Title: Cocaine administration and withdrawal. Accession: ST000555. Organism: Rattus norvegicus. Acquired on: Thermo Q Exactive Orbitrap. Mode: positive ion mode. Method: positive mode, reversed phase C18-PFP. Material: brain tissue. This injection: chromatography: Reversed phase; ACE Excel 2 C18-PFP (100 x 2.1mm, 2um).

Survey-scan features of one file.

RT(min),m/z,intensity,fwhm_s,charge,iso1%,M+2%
1.78,216.1,1.0e5,2,-,-,-
1.78,305.7,6.0e4,2,1,24,-
1.79,186.1,8.3e4,20,-,-,-
1.79,204.2,4.4e4,3,-,-,-
1.79,202.1,3.3e4,19,-,-,-
1.79,250.2,1.0e5,2,-,-,-
1.79,220.1,5.3e4,3,-,-,-
1.79,201.1,5.2e4,3,-,-,-
1.79,184.1,4.2e4,5,-,-,-
1.80,243.0,4.9e4,2,-,-,-
1.81,195.1,8.9e4,15,-,-,-
1.81,222.1,4.9e4,3,-,-,-
1.81,237.1,3.7e4,2,-,-,-
1.81,535.3,3.6e4,1,-,-,-
1.82,195.9,1.0e5,20,-,-,-
1.82,95.6,4.8e4,4,-,-,-
1.83,187.1,3.3e4,17,-,-,-
1.83,385.0,8.9e4,2,-,-,-
1.83,279.2,8.2e4,3,-,-,-
1.83,505.8,4.3e4,2,-,-,-
1.84,257.1,1.1e5,2,-,-,-
1.84,251.2,1.0e5,2,-,-,-
1.84,185.2,7.3e4,6,-,-,-
1.84,161.2,3.9e4,15,-,-,-
1.85,334.2,3.5e4,2,-,-,-
1.86,452.2,6.2e4,2,1,40,27
1.86,218.2,5.4e4,3,-,-,-
1.87,128.2,1.4e5,2,-,-,-
1.87,318.0,1.0e5,2,-,-,-
1.87,144.2,8.7e4,2,-,-,-
1.87,234.0,5.7e4,2,-,-,-
1.87,532.1,4.3e4,3,-,-,-
1.87,746.0,4.1e4,2,-,-,-
1.87,310.4,3.8e4,2,-,-,-
1.87,172.3,1.5e5,2,-,-,-
1.87,346.1,1.4e5,2,-,-,-
1.87,151.2,9.1e4,2,-,-,-
1.87,344.3,3.3e4,3,-,-,-
1.88,338.2,1.2e5,2,-,-,-
1.88,243.3,1.0e5,2,-,-,-
1.88,345.1,6.2e4,2,-,-,-
1.88,302.2,3.4e4,2,-,-,-
1.88,485.5,3.4e4,2,1,51,-
1.88,420.0,3.3e4,6,-,-,-
1.89,309.9,1.2e5,2,1,26,-
1.89,336.8,7.4e4,2,-,-,-
1.89,264.2,4.8e4,2,-,-,-
1.89,297.0,7.3e4,2,-,-,-
1.89,713.8,7.1e4,1,-,-,-
1.89,188.1,4.9e4,2,-,-,-
1.89,415.9,4.7e4,2,1,36,-
1.89,659.9,3.6e4,2,1,27,-
1.89,382.1,3.5e4,2,-,-,-
1.89,149.1,3.4e4,22,-,-,-
1.90,277.1,1.1e5,2,1,25,-
1.90,226.0,7.2e4,2,-,-,-
1.90,440.8,3.7e4,2,-,-,-
1.90,265.0,3.3e4,3,-,-,-
1.91,225.1,1.0e5,2,-,-,-
1.91,246.2,6.9e4,2,-,-,-
1.91,846.7,4.1e4,2,-,-,-
1.91,681.9,5.3e4,3,-,-,-
1.92,260.1,3.8e4,2,-,-,-
1.93,96.1,1.1e5,5,-,-,-
1.93,203.2,8.1e4,2,-,-,-
1.93,405.2,3.8e4,4,-,-,-
1.93,251.3,3.5e4,11,-,-,-
1.93,490.1,3.6e4,3,1,44,-
1.94,455.6,1.5e5,2,1,13,-
1.94,418.2,1.2e5,2,1,24,-
1.94,436.2,4.9e4,3,1,40,-
1.94,638.0,4.9e4,1,1,27,-
1.94,478.9,1.2e5,2,1,13,-
1.94,607.0,5.8e4,2,-,-,-
1.94,856.2,5.0e4,2,1,38,-
1.94,364.6,3.9e4,6,-,-,-
1.95,352.1,1.1e5,6,-,-,-
1.95,257.1,1.0e5,2,-,-,-
1.96,384.9,6.6e4,2,-,-,-
1.96,503.9,6.7e4,2,1,24,-
1.96,536.1,5.5e4,3,-,-,-
1.96,293.4,3.5e4,3,-,-,-
1.97,787.8,5.2e4,2,-,-,-
1.97,542.3,3.7e4,2,1,36,-
1.98,212.1,1.1e5,2,-,-,-
1.98,343.2,9.0e4,2,-,-,-
1.98,223.2,8.4e4,2,-,-,-
1.98,536.6,6.2e4,3,-,-,-
1.98,514.1,4.3e4,4,-,-,-
1.98,217.1,3.9e4,8,-,-,-
1.98,226.2,3.8e4,2,-,-,-
1.98,351.4,4.2e4,2,-,-,-
1.98,501.0,3.4e4,7,-,-,-
1.99,189.2,1.0e5,2,-,-,-
1.99,195.1,8.7e4,6,-,-,-
1.99,263.9,6.2e4,1,-,-,-
1.99,298.2,4.3e4,3,-,-,-
1.99,682.0,4.2e4,2,1,44,-
1.99,402.3,3.5e4,4,-,-,-
2.00,219.2,5.3e4,2,-,-,-
2.00,246.2,5.0e4,2,-,-,-
2.00,165.0,4.8e4,8,-,-,-
2.00,170.2,4.1e4,4,-,-,-
2.00,234.1,3.7e4,3,-,-,-
2.00,445.5,3.5e4,4,-,-,-
2.01,434.4,7.4e4,2,1,23,-
2.01,148.2,5.0e4,10,-,-,-
2.02,209.3,9.4e4,13,-,-,-
2.02,260.1,4.3e4,2,-,-,-
2.02,280.1,4.1e4,2,-,-,-
2.03,602.5,8.5e4,2,1,37,-
2.03,242.2,6.9e4,2,-,-,-
2.03,492.2,6.3e4,2,1,37,24
2.03,601.5,5.8e4,3,-,-,-
2.03,451.4,5.3e4,2,-,-,-
2.03,710.7,4.2e4,2,-,-,-
2.03,350.8,3.9e4,2,-,-,-
2.04,319.1,4.2e4,3,-,-,-
2.04,239.2,4.0e4,17,-,-,-
2.04,382.0,1.5e5,2,-,-,-
2.04,520.0,8.8e4,3,1,39,-
2.05,576.8,7.1e4,3,-,-,-
2.05,740.8,6.1e4,2,1,56,23
2.05,381.4,4.8e4,3,-,-,-
2.05,184.1,4.7e4,2,-,-,-
2.05,738.8,4.3e4,2,1,50,-
2.05,513.5,3.3e4,3,-,-,-
2.06,868.4,8.6e4,2,-,-,-
2.06,475.0,7.9e4,2,1,34,-
2.06,768.0,6.8e4,2,-,-,-
2.06,374.2,6.3e4,3,-,-,-
2.06,488.8,6.1e4,2,-,-,-
2.06,651.7,4.6e4,3,1,28,-
2.06,373.4,4.4e4,3,-,-,-
2.06,731.7,3.9e4,2,-,-,-
2.06,447.0,3.6e4,3,-,-,-
2.07,180.1,1.0e5,5,-,-,-
2.07,257.1,9.3e4,2,1,23,-
2.07,579.0,7.5e4,2,-,-,-
2.07,203.1,4.9e4,3,-,-,-
2.07,699.8,3.3e4,3,-,-,-
2.07,386.2,1.4e5,2,-,-,-
2.07,364.1,7.9e4,2,-,-,-
2.07,428.0,7.2e4,3,-,-,-
2.07,511.2,5.8e4,2,-,-,-
2.07,263.9,4.1e4,2,-,-,-
2.07,341.4,3.4e4,3,-,-,-
2.08,232.1,9.3e4,2,-,-,-
2.08,578.2,8.9e4,2,-,-,-
2.08,666.0,8.6e4,2,1,16,-
2.08,233.2,5.2e4,2,-,-,-
2.08,201.1,5.2e4,4,-,-,-
2.08,213.1,4.5e4,2,-,-,-
2.08,231.1,4.3e4,3,-,-,-
2.08,351.3,4.0e4,4,-,-,-
2.09,212.1,1.1e5,2,-,-,-
2.09,229.0,7.8e4,2,-,-,-
2.09,629.2,3.5e4,2,-,-,-
2.10,210.1,9.1e4,2,-,-,-
2.10,419.9,7.7e4,2,1,18,-
2.10,293.2,5.6e4,2,-,-,-
2.10,290.3,4.1e4,3,-,-,-
2.10,551.1,1.4e5,2,1,30,-
2.10,429.2,3.6e4,3,-,-,-
2.11,438.9,1.2e5,2,1,17,-
2.11,657.5,3.6e4,3,-,-,-
2.12,261.1,7.4e4,2,-,-,-
2.12,368.1,8.8e4,2,1,28,-
2.12,95.6,5.3e4,7,-,-,-
2.12,484.5,4.8e4,2,-,-,-
2.12,591.4,3.3e4,2,-,-,-
2.13,238.2,5.9e4,2,-,-,-
2.13,645.5,5.5e4,2,1,66,-
2.14,509.8,7.4e4,3,1,44,-
2.14,555.3,5.0e4,2,-,-,-
2.14,937.2,4.8e4,2,1,49,-
2.14,743.9,4.9e4,2,-,-,-
2.14,542.0,4.2e4,2,1,31,-
2.15,375.0,7.5e4,3,-,-,-
2.15,295.2,6.1e4,2,-,-,-
2.15,519.8,4.4e4,2,-,-,-
2.15,553.1,3.6e4,2,-,-,-
2.15,306.2,3.3e4,3,-,-,-
2.16,423.5,8.8e4,2,1,16,-
2.16,393.2,3.9e4,2,-,-,-
2.16,380.5,4.2e4,3,-,-,-
2.16,417.3,3.4e4,3,-,-,-
2.16,252.3,3.4e4,3,-,-,-
2.17,258.8,6.7e4,3,-,-,-
2.17,280.1,4.6e4,4,-,-,-
2.17,161.2,3.9e4,6,-,-,-
2.17,470.0,3.6e4,2,-,-,-
2.17,129.2,3.6e4,18,-,-,-
2.17,264.0,3.5e4,2,-,-,-
2.18,360.2,4.1e4,2,-,-,-
2.18,218.1,3.6e4,7,-,-,-
2.18,501.2,5.2e4,2,1,35,-
2.18,499.2,3.8e4,2,-,-,-
2.18,586.6,3.6e4,2,-,-,-
2.20,256.1,8.8e4,6,-,-,-
2.20,253.2,1.0e5,2,1,27,-
2.21,223.2,1.5e5,8,-,-,-
2.21,300.3,6.6e4,2,-,-,-
2.21,599.4,4.0e4,2,1,52,-
2.21,340.1,3.9e4,3,-,-,-
2.21,290.3,3.2e4,3,-,-,-
2.21,192.2,1.0e5,2,-,-,-
2.21,193.2,7.6e4,2,-,-,-
2.21,326.7,4.5e4,3,-,-,-
2.21,435.9,3.7e4,2,-,-,-
2.22,404.3,7.5e4,2,-,-,-
2.22,417.1,3.5e4,2,-,-,-
2.23,399.9,1.1e5,2,1,35,-
2.23,417.9,7.3e4,3,-,-,-
2.23,354.1,1.5e5,2,1,25,-
2.23,819.0,7.8e4,2,-,-,-
2.23,398.2,3.9e4,4,1,43,-
2.23,821.7,3.8e4,2,-,-,-
2.23,321.3,3.8e4,3,-,-,-
2.24,281.2,9.4e4,2,-,-,-
2.24,869.8,5.0e4,2,-,-,-
2.24,335.9,4.7e4,2,-,-,-
2.24,372.3,4.1e4,2,-,-,-
2.25,317.5,4.4e4,3,-,-,-
2.25,265.1,4.4e4,2,-,-,-
2.25,918.1,3.7e4,2,-,-,-
2.25,298.2,6.2e4,2,-,-,-
2.25,335.5,4.7e4,3,-,-,-
2.26,164.1,5.2e4,3,-,-,-
2.26,147.1,5.1e4,12,-,-,-
2.26,459.9,3.9e4,3,-,-,-
2.27,456.4,5.8e4,2,-,-,-
2.27,259.2,5.6e4,3,-,-,-
2.27,194.7,4.6e4,2,-,-,-
2.27,359.4,3.9e4,4,-,-,-
2.27,457.5,4.3e4,2,-,-,-
2.27,203.1,3.9e4,4,-,-,-
2.28,646.1,1.2e5,2,1,20,-
2.29,494.8,1.3e5,2,-,-,-
2.29,295.1,6.5e4,3,-,-,-
2.29,579.7,3.8e4,3,1,31,-
2.29,741.2,3.7e4,2,-,-,-
2.29,482.6,4.6e4,3,-,-,-
2.29,161.2,3.3e4,20,-,-,-
2.29,741.8,3.3e4,1,-,-,-
2.30,368.6,1.1e5,2,-,-,-
2.30,551.9,7.7e4,2,1,30,-
2.30,162.1,5.9e4,19,-,-,-
2.31,442.5,6.1e4,2,1,25,-
2.31,225.1,4.2e4,2,-,-,-
2.31,663.1,3.9e4,2,1,32,-
2.31,337.2,3.5e4,4,-,-,-
2.31,229.2,3.5e4,3,-,-,-
2.32,367.9,1.3e5,3,-,-,-
2.32,612.2,1.2e5,3,1,37,-
2.32,95.6,6.9e4,3,-,-,-
2.32,324.2,4.0e4,2,-,-,-
2.33,448.2,4.2e4,2,-,-,-
2.33,221.3,1.3e5,7,-,-,-
2.33,127.2,6.1e4,20,-,-,-
2.34,253.3,1.5e5,5,-,-,-
2.34,292.4,4.6e4,3,-,-,-
2.35,300.4,9.2e4,2,-,-,-
2.35,249.2,6.2e4,12,-,-,-
2.35,222.2,5.7e4,6,-,-,-
2.35,761.6,4.5e4,3,-,-,-
2.35,281.2,4.2e4,3,-,-,-
2.36,761.0,8.2e4,2,-,-,-
2.36,476.5,5.1e4,2,-,-,-
2.36,428.5,3.3e4,4,-,-,-
2.37,225.9,1.2e5,2,-,-,-
2.37,194.1,8.2e4,2,-,-,-
2.37,460.2,5.2e4,4,-,-,-
2.37,306.3,1.0e5,2,-,-,-
2.37,274.0,6.6e4,2,1,27,-
2.37,578.2,5.6e4,2,-,-,-
2.38,295.1,6.7e4,2,1,32,-
2.38,592.9,5.6e4,2,-,-,-
2.38,445.1,4.8e4,2,-,-,-
2.38,176.1,3.4e4,2,-,-,-
2.39,469.2,3.8e4,2,-,-,-
2.39,172.1,3.6e4,3,-,-,-
2.39,137.2,4.7e4,3,-,-,-
2.39,557.9,4.0e4,5,-,-,-
2.39,397.5,3.3e4,3,-,-,-
2.40,398.0,4.8e4,3,-,-,-
2.41,440.9,1.2e5,2,1,18,-
2.41,144.4,6.3e4,2,-,-,-
2.41,216.1,5.5e4,11,-,-,-
2.41,241.2,5.4e4,5,-,-,-
2.41,631.0,3.5e4,3,-,-,-
2.41,231.1,3.4e4,3,-,-,-
2.41,697.2,3.4e4,6,-,-,-
2.41,95.7,8.0e4,3,-,-,-
2.41,303.3,3.8e4,2,-,-,-
2.41,292.3,3.6e4,2,-,-,-
2.42,393.2,3.4e4,3,-,-,-
2.43,977.0,7.7e4,2,-,-,-
2.43,814.3,7.1e4,4,-,-,-
2.43,87.2,5.4e4,20,-,-,-
2.43,704.0,4.7e4,2,-,-,-
2.43,698.2,4.5e4,3,1,25,-
2.44,344.9,8.7e4,2,-,-,-
2.44,611.2,3.7e4,3,-,-,-
2.44,527.0,8.3e4,4,-,-,-
2.45,395.5,9.6e4,2,-,-,-
2.45,610.8,4.7e4,6,-,-,-
2.45,623.0,3.8e4,2,-,-,-
2.45,371.1,3.6e4,10,-,-,-
2.46,413.0,1.2e5,2,1,29,-
2.46,199.1,9.2e4,12,-,-,-
2.46,976.6,7.1e4,2,-,-,-
2.46,206.1,1.1e5,2,-,-,-
2.46,262.2,9.7e4,2,1,26,-
2.46,283.2,4.1e4,3,-,-,-
2.46,975.9,3.3e4,2,-,-,-
2.47,237.1,7.5e4,2,-,-,-
2.47,254.0,4.0e4,2,-,-,-
2.47,305.2,3.4e4,3,-,-,-
2.48,477.2,1.2e5,2,1,32,12
2.48,794.6,1.2e5,2,-,-,-
2.48,117.3,4.6e4,19,-,-,-
2.48,518.5,3.5e4,2,-,-,-
2.48,314.2,8.8e4,2,1,26,-
2.48,545.4,8.0e4,2,-,-,-
2.48,652.2,7.5e4,3,-,-,-
2.48,482.6,6.5e4,2,-,-,-
2.48,502.9,5.6e4,4,-,-,-
2.48,160.2,5.3e4,3,-,-,-
2.48,642.9,3.7e4,3,-,-,-
2.49,360.3,7.6e4,2,-,-,-
2.49,595.5,5.2e4,2,-,-,-
2.49,576.7,3.9e4,2,-,-,-
2.49,503.3,3.9e4,2,1,40,-
2.49,386.9,3.6e4,2,-,-,-
2.49,361.2,3.5e4,3,1,40,-
2.50,359.4,1.4e5,2,-,-,-
2.50,494.7,1.1e5,2,-,-,-
2.50,207.2,9.0e4,4,-,-,-
2.50,354.2,6.3e4,3,-,-,-
2.50,426.1,5.8e4,3,-,-,-
2.50,228.2,4.6e4,19,-,-,-
2.50,602.3,3.9e4,3,-,-,-
2.50,761.4,3.8e4,2,-,-,-
2.50,660.1,3.6e4,3,-,-,-
2.50,218.1,5.6e4,3,-,-,-
2.52,457.5,5.6e4,2,-,-,-
2.52,491.0,3.9e4,4,1,44,-
2.52,307.1,3.5e4,2,-,-,-
2.52,370.3,5.3e4,3,-,-,-
2.52,458.1,5.0e4,3,-,-,-
2.52,524.9,3.4e4,2,-,-,-
2.53,488.2,4.7e4,2,-,-,-
2.53,490.5,3.8e4,2,-,-,-
2.53,729.9,3.3e4,5,-,-,-
2.53,487.2,7.2e4,2,-,-,-
2.54,486.3,5.3e4,3,-,-,-
2.54,295.2,4.4e4,2,-,-,-
2.54,983.2,4.1e4,3,-,-,-
2.55,402.5,5.7e4,3,-,-,-
2.55,179.2,4.2e4,3,-,-,-
2.56,797.5,5.8e4,2,1,41,-
2.56,414.1,1.1e5,3,-,-,-
2.56,536.2,1.1e5,3,1,40,-
2.56,552.5,1.1e5,3,1,31,-
2.56,398.3,5.6e4,6,-,-,-
2.56,637.5,3.9e4,4,-,-,-
2.56,436.6,3.9e4,2,-,-,-
2.56,518.9,3.5e4,4,-,-,-
2.56,406.7,3.3e4,2,-,-,-
2.57,552.7,1.4e5,3,1,24,-
2.57,364.1,1.1e5,2,-,-,-
2.57,361.2,9.2e4,2,1,34,-
2.57,363.2,7.4e4,2,-,-,-
2.57,300.0,7.0e4,3,-,-,-
2.57,432.5,6.7e4,2,-,-,-
2.57,192.2,6.6e4,2,-,-,-
2.57,442.3,6.3e4,5,-,-,-
2.57,557.4,5.7e4,2,-,-,-
2.57,564.8,5.5e4,3,1,43,-
2.57,446.9,5.1e4,3,-,-,-
2.57,286.1,5.0e4,2,-,-,-
2.57,258.1,4.8e4,2,-,-,-
2.57,736.3,4.6e4,4,-,-,-
2.57,381.2,4.5e4,3,-,-,-
2.57,689.1,4.4e4,4,-,-,-
2.57,572.1,4.3e4,3,-,-,-
2.57,609.3,4.0e4,3,-,-,-
2.57,559.0,3.8e4,3,-,-,-
2.57,348.2,3.8e4,2,-,-,-
2.57,285.1,3.8e4,5,-,-,-
2.57,441.0,3.5e4,2,-,-,-
2.57,678.3,3.5e4,4,-,-,-
2.57,277.2,3.4e4,3,-,-,-
2.57,882.9,3.4e4,2,-,-,-
2.57,439.1,3.4e4,3,-,-,-
2.58,151.2,1.5e5,7,-,-,-
2.58,648.3,1.3e5,3,-,-,-
2.58,358.0,1.1e5,2,-,-,-
2.58,630.6,8.1e4,2,1,34,-
